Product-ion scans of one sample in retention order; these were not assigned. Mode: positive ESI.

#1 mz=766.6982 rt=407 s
764.599=100  625.518=50  763.596=29  184.073=27  762.596=13  186.078=10  580.536=9  185.076=8  579.531=4  764.113=4  761.590=4  764.540=3  187.080=3  188.085=2  626.525=2  583.524=1  339.292=1

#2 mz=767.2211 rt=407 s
625.519=100  626.523=79  764.599=75  765.599=47  184.072=39  763.591=27  339.289=7  580.543=6  762.588=6  579.537=4  577.517=4  185.078=4  581.529=3  765.542=3  708.521=3  186.079=2  340.289=2  124.998=2  313.277=2  330.272=2  203.180=1  265.257=1  626.795=1  762.563=1  526.328=1  500.342=1  762.150=1  762.177=1

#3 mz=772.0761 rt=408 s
184.073=100  760.588=34  761.591=30  767.564=28  626.526=16  766.565=11  625.522=7  765.602=5  764.600=5  723.494=5  185.076=4  762.589=4  724.506=3  599.500=3  600.507=2  577.522=2  763.598=2  504.346=2  766.617=2  770.114=1  125.000=1  578.519=1  146.982=1  510.355=1  708.525=1  767.641=1

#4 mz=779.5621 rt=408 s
772.586=100  184.074=21  771.612=10  760.585=10  761.590=9  504.346=7  478.329=4  767.572=3  723.499=2  577.517=2  739.470=2  600.509=2  724.497=1  599.506=1

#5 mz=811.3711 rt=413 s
184.073=100  185.075=24  809.007=16  125.000=7  184.960=5  86.098=3  184.864=3  525.375=3  524.370=3  184.851=2  811.380=2  527.331=1  628.535=1

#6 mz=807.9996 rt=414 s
787.606=100  184.073=89  786.602=77  788.609=35  749.509=10  625.518=8  185.077=7  789.611=3  603.534=2  124.999=2  805.994=1  186.078=1

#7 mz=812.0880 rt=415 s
184.073=100  185.076=24  125.000=5  186.078=4  809.004=3  810.001=2  86.097=2  808.584=1

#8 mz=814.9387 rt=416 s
184.073=100  185.076=39  186.078=31  187.080=6  812.015=4

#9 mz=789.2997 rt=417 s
184.074=100  185.077=33  186.078=20  787.082=4  125.000=3

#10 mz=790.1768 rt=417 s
184.073=100  185.076=37  186.078=30  788.610=9  187.080=5  125.000=3  788.077=2

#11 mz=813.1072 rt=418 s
184.074=100  185.077=21  186.078=9  790.614=5  789.611=4  125.000=3  811.008=2  810.010=2  86.097=1

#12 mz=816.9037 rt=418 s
813.615=100  184.073=50  812.611=49  185.077=12  186.078=8  125.000=1

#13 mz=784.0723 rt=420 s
184.073=100  185.076=5  124.999=2  782.074=2  186.076=1

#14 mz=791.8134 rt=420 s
784.585=100  184.073=34  651.533=18  186.078=13  783.578=13  185.076=12  629.593=5  187.080=4  650.520=3  611.580=3  188.082=2  786.606=2

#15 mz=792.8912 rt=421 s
651.536=100  652.538=13  184.073=12  603.536=2  186.077=2  782.565=2  786.598=2  185.076=2  607.565=2  758.571=2  630.595=1  629.594=1  341.306=1  609.542=1  790.614=1

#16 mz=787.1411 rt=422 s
184.073=100  185.075=20  125.000=11  785.081=10  184.960=6  784.079=5  86.098=5  524.370=3  184.864=3  184.851=3  186.120=2  525.373=2  185.913=1  502.328=1  166.062=1  506.359=1

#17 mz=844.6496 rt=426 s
786.602=100  627.535=47  844.637=34  768.556=17  184.073=16  341.306=6  836.621=2

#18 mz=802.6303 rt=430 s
802.623=100  796.620=60  184.073=29  185.076=4  746.605=3  186.078=1

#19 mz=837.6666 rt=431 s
184.073=100  185.076=25  834.939=17  125.000=5  184.961=5  86.097=2  525.374=2  524.371=2  184.851=2

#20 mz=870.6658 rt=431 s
837.620=100  184.074=64  812.616=61  185.076=14  870.668=13  125.000=2  525.375=1  654.562=1

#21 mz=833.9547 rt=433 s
800.619=100  184.074=75  813.620=31  812.619=24  775.527=14  651.535=12  814.626=7  629.552=2  650.520=2  774.522=2  831.921=2  185.077=1  146.981=1  124.999=1

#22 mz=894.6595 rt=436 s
836.617=100  894.671=18  702.544=12  184.073=11  339.291=3  561.524=2  364.260=1  313.275=1

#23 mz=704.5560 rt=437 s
704.562=100  563.540=99  337.274=69  658.543=56  641.516=28  623.500=13  361.274=13  287.236=9  269.227=5  339.288=4  285.226=3  184.073=3  185.134=2  702.293=2  281.282=2  203.179=2  308.288=2  245.227=2  263.239=1  440.315=1  185.076=1  282.276=1  259.206=1  113.130=1  549.469=1  340.304=1

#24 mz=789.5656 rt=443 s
184.073=100  185.076=32  787.094=19  125.000=7  184.960=6  752.558=5  525.374=3  184.851=3  86.098=3  184.865=3  524.371=2  361.276=2  606.553=2  392.294=2

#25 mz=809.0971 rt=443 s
796.622=100  184.073=46  655.567=11  788.618=5  185.076=2  789.621=1

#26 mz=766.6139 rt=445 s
766.612=100  613.556=30  184.073=22  754.574=11  625.553=1  389.304=1  764.139=1  330.281=1  186.078=1  625.519=1

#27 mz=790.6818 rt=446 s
184.073=100  185.076=41  186.078=17  788.090=10  766.609=4  124.999=3

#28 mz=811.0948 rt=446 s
184.073=100  790.623=6  793.657=3  185.076=3  809.064=3  752.528=3  751.527=2  124.999=2  627.531=2  628.537=2

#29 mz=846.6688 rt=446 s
788.618=100  846.666=23  184.073=22  811.669=14  811.605=6  810.598=2

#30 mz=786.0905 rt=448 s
184.074=100  782.573=5  764.641=3  784.092=3  185.076=3  124.999=2  602.589=2  264.269=1  767.647=1

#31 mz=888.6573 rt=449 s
850.633=100  888.647=78  184.073=20  788.616=2

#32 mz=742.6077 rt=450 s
589.557=100  730.574=70  742.612=50  184.073=15  306.280=1

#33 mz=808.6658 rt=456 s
790.642=100  184.073=38  628.602=23  749.508=8  262.252=8  610.592=7  625.517=6  264.268=5  646.614=3  185.076=3  667.582=2  603.534=2  806.004=1

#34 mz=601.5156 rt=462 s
601.516=100  413.270=44  478.392=12  478.348=5  301.136=5  478.442=4  177.181=3  123.115=2  67.054=2  119.093=1  339.285=1

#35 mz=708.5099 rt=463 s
708.509=100  663.450=98  607.389=45  495.264=40  685.436=39  551.326=28  704.564=26  313.274=13  439.200=9  563.544=9  392.294=8  601.522=4  565.557=3  685.560=3  567.574=3  184.076=2  567.553=2  383.147=2  669.194=2  661.327=2  704.641=1  685.198=1  664.436=1  643.542=1

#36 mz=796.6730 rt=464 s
752.639=100  778.655=70  770.607=59  721.505=56  590.587=50  750.561=48  250.253=46  184.073=38  770.645=36  616.603=29  572.576=22  750.629=11  629.579=10  663.455=10  711.537=10  750.605=7  737.557=7  238.253=7  708.514=6  608.597=6  264.270=6  771.543=6  655.620=5  574.593=5  236.236=5  608.580=4  268.264=4  708.528=3

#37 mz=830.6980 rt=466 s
565.554=100  706.573=66  385.273=48  446.339=22  184.074=20  641.514=12  689.585=11  668.640=8  772.628=7  650.634=6  647.503=6  508.280=6  689.604=4  771.494=4  825.633=3  348.357=3  689.557=3  579.528=3  771.527=2  185.075=2  591.581=2  813.690=2  810.641=2  772.583=2  668.697=2  282.276=2  506.351=1  750.551=1

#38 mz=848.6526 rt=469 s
840.647=100  848.652=82  184.073=30  835.668=15  790.626=6  776.592=5  652.598=3  813.679=2  782.572=2  835.598=1

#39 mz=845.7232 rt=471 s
787.666=100  837.619=68  837.668=50  184.073=28  778.598=11  787.602=11  845.721=10  654.605=6  777.595=3  653.606=3  786.554=2  778.536=1  758.569=1  786.594=1  185.077=1  654.557=1

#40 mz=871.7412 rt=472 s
866.660=100  813.684=66  184.073=20  871.738=9  808.589=3  787.661=1  812.571=1

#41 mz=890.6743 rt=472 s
813.684=100  890.664=58  866.659=33  184.073=24  871.638=14  871.732=8  813.618=5  871.760=5  812.570=4  811.661=2  790.629=2  814.637=2  795.657=1  787.677=1  808.594=1  809.684=1  871.686=1  812.618=1

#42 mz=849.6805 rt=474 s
791.636=100  806.625=54  184.073=46  665.587=21  790.630=8  185.076=6  762.604=2  846.943=1

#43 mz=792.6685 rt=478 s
790.633=100  184.073=42  185.076=3  264.268=2  186.078=1

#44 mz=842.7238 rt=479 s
824.653=100  184.073=31  784.584=3  766.655=2

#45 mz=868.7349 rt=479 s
850.667=100  184.073=15  810.601=15  868.729=10  842.660=3  792.634=2  792.669=1  185.076=1

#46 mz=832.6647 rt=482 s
832.663=100  808.589=78  667.599=28  649.519=8  773.510=7  184.074=6  749.510=4  625.520=4  782.584=3  774.639=2  361.277=1  641.588=1  691.606=1  603.540=1  472.356=1

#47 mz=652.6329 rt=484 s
339.289=100  603.534=84  638.568=21  652.633=6  621.540=4  265.252=4  617.504=2  247.241=2  59.061=2  135.116=1

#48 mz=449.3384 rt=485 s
429.372=100  413.266=60  449.338=37  59.062=36  165.091=14  163.109=8  301.137=7  413.288=6  173.131=6  233.157=5  414.178=4  177.091=4  179.108=3  149.098=3  137.095=3  205.117=3  429.311=3  219.137=2  135.082=2  159.118=2

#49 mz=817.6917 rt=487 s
760.584=100  184.073=73  185.075=8  759.579=4  815.025=2  643.526=2

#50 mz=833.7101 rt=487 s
826.667=100  817.652=70  833.707=44  184.072=28  760.586=8  650.521=6  774.515=5  826.561=2  767.611=2  766.585=2  817.729=1  831.069=1  649.521=1  827.132=1  823.656=1  185.076=1  388.295=1  447.338=1

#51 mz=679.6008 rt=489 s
642.577=100  550.630=40  603.537=35  679.596=20  59.062=13  603.591=6  578.593=3  369.369=2  601.600=2  642.520=2  607.552=2  643.243=1  262.256=1  643.523=1

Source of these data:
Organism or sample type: Mus musculus
Material: plasma
Time: 10 months
Treatment: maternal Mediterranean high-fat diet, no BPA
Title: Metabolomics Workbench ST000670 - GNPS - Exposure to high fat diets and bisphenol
